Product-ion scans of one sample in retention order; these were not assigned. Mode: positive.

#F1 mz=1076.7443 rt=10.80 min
{"Mz": [87.0428, 99.0819, 117.0918, 145.0874, 203.1263, 474.1253, 533.3309, 563.3814, 596.8538, 747.4704, 796.4977, 878.2665, 911.6419, 970.6407, 1002.2504, 1048.2263, 1052.7288, 1053.2332, 1069.0325, 1072.6997, 1072.8167, 1073.2445, 1073.7566, 1074.0658, 1074.2798, 1074.7698, 1075.2357, 1076.7415],
 "h": [79, 24, 20, 30, 31, 25, 20, 27, 20, 21, 27, 28, 20, 27, 20, 21, 57, 32, 21, 29, 24, 57, 133, 25, 210, 99, 35, 1000]}

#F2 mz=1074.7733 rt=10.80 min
{"Mz": [81.0280, 87.0439, 89.0460, 117.0876, 186.1193, 215.1338, 233.1776, 244.1721, 264.1808, 311.1525, 554.3691, 589.3767, 706.1417, 795.5491, 796.5611, 853.5934, 911.6231, 912.6396, 920.2006, 952.9351, 1024.5381, 1027.7036, 1052.7271, 1053.2404, 1053.6974, 1072.7557, 1073.2449, 1074.7694],
 "h": [146, 546, 115, 188, 127, 123, 131, 161, 165, 123, 115, 115, 123, 277, 131, 281, 242, 250, 135, 138, 119, 115, 131, 158, 154, 146, 1000, 546]}

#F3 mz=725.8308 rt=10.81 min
{"Mz": [87.0424, 99.0794, 101.0965, 115.0767, 117.0899, 157.1044, 175.1309, 186.1250, 215.1469, 229.1422, 233.1719, 244.1702, 267.1757, 305.8762, 306.2070, 438.2925, 447.3012, 467.3058, 685.4360, 686.4340, 687.4390, 706.1511, 706.4862, 723.1591, 723.5035, 723.8480, 724.1828, 725.8326],
 "h": [44, 30, 23, 27, 40, 21, 57, 22, 34, 23, 30, 30, 51, 38, 29, 48, 23, 27, 224, 67, 24, 29, 31, 62, 121, 139, 116, 1000]}

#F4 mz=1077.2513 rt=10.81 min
{"Mz": [81.0301, 87.0427, 117.0893, 157.1243, 175.1326, 258.1659, 679.4407, 836.5868, 911.6269, 912.6531, 1047.7224, 1048.7338, 1052.7281, 1053.2179, 1053.7147, 1054.2212, 1054.7842, 1073.0031, 1073.2439, 1073.7617, 1074.2609, 1074.7726, 1075.0325, 1075.1981, 1075.2844, 1075.5803, 1075.7267, 1077.2469],
 "h": [57, 74, 35, 32, 31, 27, 25, 26, 35, 22, 28, 29, 67, 44, 33, 31, 30, 22, 87, 90, 173, 141, 26, 24, 62, 22, 611, 1000]}

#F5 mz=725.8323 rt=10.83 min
{"Mz": [87.0406, 99.0800, 115.0741, 117.0889, 157.1206, 186.1231, 197.1149, 215.1458, 233.1754, 267.1749, 302.2078, 305.8691, 306.2024, 325.2161, 344.8966, 383.2633, 438.2923, 447.2952, 525.3494, 679.4572, 685.4331, 686.4460, 706.1564, 723.1635, 723.5079, 723.8452, 724.1796, 725.8334],
 "h": [35, 22, 19, 39, 29, 35, 21, 24, 24, 33, 25, 29, 23, 27, 21, 25, 21, 29, 25, 30, 141, 65, 30, 23, 65, 85, 108, 1000]}

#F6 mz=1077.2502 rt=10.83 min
{"Mz": [157.1204, 203.1267, 215.1447, 276.9652, 338.1016, 342.1190, 447.2864, 505.3324, 621.4091, 679.4614, 738.5073, 795.5297, 854.6124, 960.6274, 1024.2000, 1053.2274, 1073.2407, 1073.7579, 1074.0151, 1074.1134, 1074.2688, 1074.6599, 1074.7853, 1075.1603, 1075.2756, 1075.6097, 1075.7224, 1077.2499],
 "h": [24, 37, 22, 21, 21, 20, 39, 27, 34, 49, 25, 20, 20, 21, 23, 32, 112, 144, 33, 29, 174, 26, 94, 26, 88, 28, 508, 1000]}

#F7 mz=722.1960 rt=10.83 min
{"Mz": [81.0293, 87.0419, 99.0794, 115.0774, 117.0902, 175.1320, 186.1235, 233.1744, 235.1609, 244.1613, 247.8277, 273.1882, 313.1965, 409.2669, 438.2921, 439.2887, 447.2951, 467.3053, 467.8083, 496.3274, 503.3175, 505.3320, 525.8542, 554.3659, 563.3774, 679.4619, 685.4400, 719.4893],
 "h": [346, 351, 236, 329, 725, 268, 740, 327, 219, 285, 221, 285, 265, 273, 425, 229, 430, 329, 400, 312, 233, 381, 233, 260, 273, 282, 1000, 550]}

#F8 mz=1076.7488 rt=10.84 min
{"Mz": [99.0766, 133.0846, 157.1218, 193.1378, 200.1156, 203.1376, 503.3224, 563.3573, 679.4504, 726.1592, 749.3752, 793.5193, 796.5416, 803.8813, 823.2242, 853.5861, 855.5797, 880.0925, 911.6125, 969.6741, 971.3354, 1047.7273, 1052.7289, 1073.2467, 1073.7522, 1074.2643, 1074.7651, 1076.7456],
 "h": [18, 23, 16, 17, 15, 20, 16, 23, 15, 23, 15, 18, 18, 15, 16, 20, 18, 20, 20, 16, 16, 25, 17, 102, 112, 128, 132, 1000]}

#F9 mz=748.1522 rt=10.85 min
{"Mz": [286.8631, 308.1991, 322.7224, 337.1012, 467.8192, 589.8868, 651.9574, 706.4935, 721.9471, 725.0363, 725.1737, 725.4904, 725.6816, 725.8307, 726.0137, 726.1674, 726.5020, 726.8256, 744.5130, 744.8281, 745.0923, 745.1630, 745.4088, 745.4551, 745.5029, 745.5997, 745.8372, 746.5442],
 "h": [83, 93, 75, 133, 67, 67, 99, 85, 67, 67, 119, 482, 85, 1000, 67, 486, 264, 113, 87, 173, 73, 125, 135, 89, 175, 71, 79, 89]}

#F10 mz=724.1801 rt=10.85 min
{"Mz": [81.0303, 87.0411, 99.0782, 117.0898, 157.1193, 175.1316, 186.1227, 233.1744, 244.1642, 247.8285, 305.8783, 331.2127, 363.9123, 380.2369, 438.2872, 447.2940, 467.3092, 496.3297, 505.3314, 525.3474, 563.3807, 621.4159, 685.4331, 686.4357, 718.5059, 722.5091, 724.1782],
 "h": [156, 174, 226, 435, 179, 188, 214, 245, 162, 157, 237, 191, 178, 175, 248, 220, 250, 179, 164, 197, 225, 183, 781, 193, 205, 169, 1000]}

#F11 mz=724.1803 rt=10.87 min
{"Mz": [87.0419, 99.0789, 117.0893, 157.1212, 175.1349, 215.1455, 233.1707, 247.8295, 306.2049, 325.2238, 389.2545, 409.2736, 447.2867, 467.3059, 505.3370, 525.3487, 563.3799, 621.4124, 679.4606, 685.4333, 686.4438, 718.4999, 721.5038, 722.1910, 722.5099, 724.1772],
 "h": [279, 193, 430, 185, 240, 191, 238, 183, 230, 205, 167, 190, 207, 162, 164, 277, 249, 193, 284, 750, 325, 188, 207, 203, 178, 1000]}

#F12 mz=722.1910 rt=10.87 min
{"Mz": [87.0421, 99.0784, 101.0957, 117.0893, 157.1162, 175.1298, 244.1632, 247.8295, 273.1841, 305.8679, 344.9015, 389.2470, 409.2656, 409.7683, 438.2874, 448.2978, 467.3103, 467.8089, 496.3297, 505.3268, 525.3500, 545.3665, 554.3715, 563.3755, 621.4108, 679.4508, 685.4388, 718.4984],
 "h": [446, 451, 383, 1000, 340, 587, 390, 428, 509, 325, 380, 370, 572, 388, 327, 358, 552, 456, 552, 627, 363, 345, 408, 350, 514, 826, 856, 546]}

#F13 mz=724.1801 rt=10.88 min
{"Mz": [81.0298, 99.0786, 101.0947, 117.0884, 175.1335, 186.1242, 215.1440, 233.1721, 244.1640, 267.1742, 273.1895, 286.8578, 305.8698, 344.9014, 380.2476, 389.2497, 447.2872, 467.3078, 496.3285, 505.3368, 525.3557, 621.4180, 679.4617, 685.4373, 686.4346, 721.5049, 724.1793],
 "h": [178, 211, 191, 331, 145, 128, 191, 128, 231, 238, 160, 127, 176, 124, 210, 177, 225, 298, 173, 143, 134, 229, 229, 502, 194, 171, 1000]}

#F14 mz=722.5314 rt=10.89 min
{"Mz": [81.0294, 87.0422, 99.0794, 101.0929, 117.0902, 175.1318, 244.1664, 247.8299, 248.1692, 267.1776, 286.8638, 325.2163, 363.9133, 383.2648, 389.2538, 409.2682, 438.2917, 447.2929, 467.3057, 467.8136, 496.3251, 505.3312, 525.3507, 621.4175, 679.4645, 680.4633, 685.4378, 719.4938],
 "h": [271, 326, 494, 404, 707, 406, 284, 284, 303, 483, 347, 324, 381, 339, 339, 294, 404, 644, 478, 288, 623, 485, 307, 444, 397, 386, 1000, 464]}

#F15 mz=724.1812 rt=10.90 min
{"Mz": [87.0429, 99.0791, 115.0723, 117.0894, 175.1344, 233.1733, 244.1649, 273.1834, 363.9187, 364.2506, 383.2581, 389.2465, 409.2653, 438.2887, 447.2917, 467.3192, 467.8156, 496.3299, 525.3527, 563.3800, 621.4177, 679.4596, 680.4658, 685.4375, 686.4346, 718.4940, 722.5281, 724.1814],
 "h": [258, 505, 195, 371, 350, 237, 199, 202, 274, 178, 175, 279, 371, 409, 386, 263, 186, 482, 206, 408, 385, 335, 199, 909, 251, 229, 202, 1000]}

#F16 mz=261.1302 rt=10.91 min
{"Mz": [90.9663, 194.8689, 217.0855],
 "h": [704, 852, 1000]}

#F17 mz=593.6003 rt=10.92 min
{"Mz": [101.0673, 108.0872, 117.0947, 147.9993, 172.9149, 200.0110, 240.9724, 282.2789, 309.3257, 310.2521, 310.3100, 311.3153, 312.3181, 327.3313, 328.3411, 589.5674, 590.0669, 590.1688, 590.4478, 590.7389, 591.3829, 591.9713, 593.6015],
 "h": [20, 33, 23, 21, 25, 36, 26, 67, 170, 39, 1000, 208, 40, 157, 55, 30, 46, 24, 23, 22, 35, 20, 399]}

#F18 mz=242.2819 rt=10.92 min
{"Mz": [85.0997, 91.0636, 99.1196, 106.9466, 107.9633, 113.1312, 127.1497, 132.9874, 142.1207, 242.2856],
 "h": [122, 19, 32, 14, 36, 20, 16, 14, 18, 1000]}

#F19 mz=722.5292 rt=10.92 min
{"Mz": [81.0303, 99.0797, 101.0956, 117.0878, 175.1329, 233.1739, 247.8316, 267.1757, 305.8724, 325.2223, 363.9148, 380.2463, 389.2580, 409.2714, 438.2875, 438.7910, 447.2915, 467.3088, 496.3344, 505.3375, 525.3510, 563.3785, 583.3992, 612.4141, 621.4225, 679.4668, 685.4333, 718.1764],
 "h": [415, 659, 514, 770, 625, 496, 770, 663, 613, 615, 464, 560, 748, 714, 1000, 454, 903, 631, 454, 599, 444, 629, 437, 437, 577, 756, 677, 428]}

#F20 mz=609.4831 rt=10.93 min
{"Mz": [81.0308, 87.0404, 90.9769, 99.0812, 137.1094, 142.1091, 161.1388, 203.1306, 204.1477, 226.9612, 243.1805, 262.8369, 267.1638, 327.2261, 328.2323, 337.1153, 343.2315, 404.9810, 426.0141, 440.9475, 542.9136, 580.7545, 606.3793, 606.8784, 607.9193, 609.4854],
 "h": [72, 97, 65, 67, 43, 43, 42, 42, 43, 103, 42, 47, 40, 862, 102, 115, 53, 62, 42, 43, 40, 73, 43, 40, 48, 1000]}

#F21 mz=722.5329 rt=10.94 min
{"Mz": [99.0793, 117.0910, 157.1195, 175.1319, 186.1227, 233.1761, 244.1638, 247.8298, 267.1753, 305.8735, 325.2169, 389.2503, 409.2666, 438.2878, 438.7957, 447.2942, 467.3096, 496.3298, 505.3365, 525.3525, 554.3761, 554.8745, 563.3763, 621.4210, 679.4570, 685.4396, 686.4387, 719.4912],
 "h": [589, 960, 591, 585, 457, 557, 463, 579, 507, 653, 786, 511, 635, 888, 531, 896, 735, 1000, 583, 701, 423, 637, 771, 956, 960, 639, 427, 417]}

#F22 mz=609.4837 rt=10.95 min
{"Mz": [87.0421, 99.0436, 132.9872, 164.9200, 200.9542, 226.9494, 233.1812, 259.0833, 268.9995, 283.2588, 300.2827, 327.1809, 327.2277, 328.2289, 337.0993, 387.2401, 531.1063, 542.9702, 550.9827, 573.8990, 574.6057, 588.3918, 606.3929, 606.6240, 607.9209, 609.4839],
 "h": [51, 37, 48, 56, 59, 56, 44, 37, 33, 76, 41, 93, 781, 161, 80, 57, 35, 33, 51, 35, 56, 40, 63, 40, 73, 1000]}

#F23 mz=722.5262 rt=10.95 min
{"Mz": [81.0281, 87.0430, 99.0796, 117.0901, 157.1057, 175.1305, 247.8276, 267.1755, 305.8718, 344.8999, 389.2534, 409.2646, 438.2889, 438.7884, 447.2961, 467.3083, 496.3329, 496.8304, 505.3356, 525.3522, 525.8541, 554.3775, 554.8798, 563.3720, 621.4186, 679.4589, 685.4382, 720.4944],
 "h": [487, 462, 612, 909, 407, 805, 392, 680, 619, 545, 453, 521, 1000, 451, 858, 686, 676, 540, 629, 496, 455, 411, 402, 576, 576, 888, 405, 523]}

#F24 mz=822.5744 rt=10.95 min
{"Mz": [87.0433, 95.0833, 101.0721, 117.0895, 337.1093, 371.2439, 447.2972, 448.6532, 496.3371, 525.3512, 545.3690, 565.3793, 583.3970, 613.4392, 616.5818, 738.5053, 747.1445, 806.2173, 818.4260, 818.8968, 819.2363, 819.2986, 819.9185, 820.2262, 820.5837, 820.7798, 820.9211, 822.5642],
 "h": [88, 59, 72, 59, 65, 53, 82, 53, 111, 52, 55, 78, 86, 49, 54, 52, 62, 93, 53, 78, 66, 51, 115, 77, 293, 57, 337, 1000]}

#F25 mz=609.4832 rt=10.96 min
{"Mz": [81.0307, 87.0451, 101.0711, 158.9610, 164.9177, 183.0592, 192.9782, 216.9723, 244.1657, 263.0150, 283.2660, 316.2197, 324.2704, 327.2257, 328.2321, 337.1065, 338.1124, 416.1586, 474.4601, 504.2181, 527.3558, 582.8705, 606.3670, 606.6871, 607.4029, 607.5173, 607.9067, 609.4825],
 "h": [29, 23, 62, 32, 50, 24, 24, 24, 68, 24, 29, 36, 24, 594, 57, 92, 63, 25, 26, 29, 29, 25, 31, 29, 26, 59, 46, 1000]}

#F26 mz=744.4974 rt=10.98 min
{"Mz": [81.0295, 87.0428, 117.9633, 200.1227, 226.9362, 271.1486, 287.1849, 309.2801, 327.2298, 371.2222, 380.2437, 495.5603, 503.3195, 609.4305, 609.4833, 610.4762, 720.1702, 725.4963, 725.8334, 726.1648, 726.4985, 728.0879, 729.4921, 741.4830, 741.5334, 742.5021, 742.8459, 744.5023],
 "h": [126, 126, 48, 61, 48, 48, 50, 49, 126, 51, 62, 51, 50, 51, 73, 65, 60, 481, 866, 498, 187, 48, 77, 96, 72, 311, 233, 1000]}

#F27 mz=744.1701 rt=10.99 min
{"Mz": [81.0291, 87.0431, 185.1139, 200.1187, 214.1352, 226.9541, 229.1407, 273.1898, 316.2023, 327.2189, 334.8983, 371.2456, 661.4129, 677.4711, 707.4722, 725.4984, 725.8341, 726.1667, 726.8204, 741.1892, 741.4916, 741.9997, 742.5144, 744.1672],
 "h": [89, 281, 64, 53, 52, 49, 52, 54, 89, 88, 58, 73, 51, 62, 53, 447, 345, 445, 70, 52, 132, 72, 142, 1000]}

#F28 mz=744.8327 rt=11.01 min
{"Mz": [87.0430, 115.0717, 117.0896, 164.9227, 175.1305, 287.1848, 337.1041, 410.8522, 447.2920, 466.3087, 487.3344, 628.7617, 649.4235, 677.4437, 719.0036, 724.8176, 725.4985, 725.7126, 725.8282, 726.1669, 726.4957, 737.5450, 741.1932, 741.8408, 742.5127, 742.8505, 743.1793, 744.8339],
 "h": [133, 50, 114, 62, 47, 53, 45, 48, 51, 51, 47, 54, 68, 49, 50, 66, 592, 68, 515, 483, 323, 65, 88, 53, 245, 215, 280, 1000]}

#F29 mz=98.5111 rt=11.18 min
{"Mz": [77.9963, 80.9684, 84.9433, 86.0031, 87.0031, 87.0251, 88.0039, 90.9467, 92.0834, 92.9477, 95.9678, 96.0091, 96.0392, 97.0081],
 "h": [84, 25, 21, 27, 1000, 21, 40, 65, 40, 27, 38, 879, 26, 202]}

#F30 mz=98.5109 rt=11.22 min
{"Mz": [77.9953, 80.9682, 82.9954, 86.0069, 86.9208, 87.0036, 87.0878, 87.9576, 88.0029, 88.9499, 89.0013, 90.9457, 95.0149, 96.0082, 96.9931, 97.0066],
 "h": [67, 57, 56, 44, 50, 875, 45, 35, 94, 48, 39, 127, 70, 1000, 31, 34]}

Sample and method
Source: Homo sapiens
Instrument: maXis
Preparation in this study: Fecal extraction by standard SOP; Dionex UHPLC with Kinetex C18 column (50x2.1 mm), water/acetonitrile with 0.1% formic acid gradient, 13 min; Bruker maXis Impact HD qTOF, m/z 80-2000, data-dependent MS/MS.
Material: feces
Title: Danone fermentation study
Tags: fecal, fermentation, fermented foods
Repository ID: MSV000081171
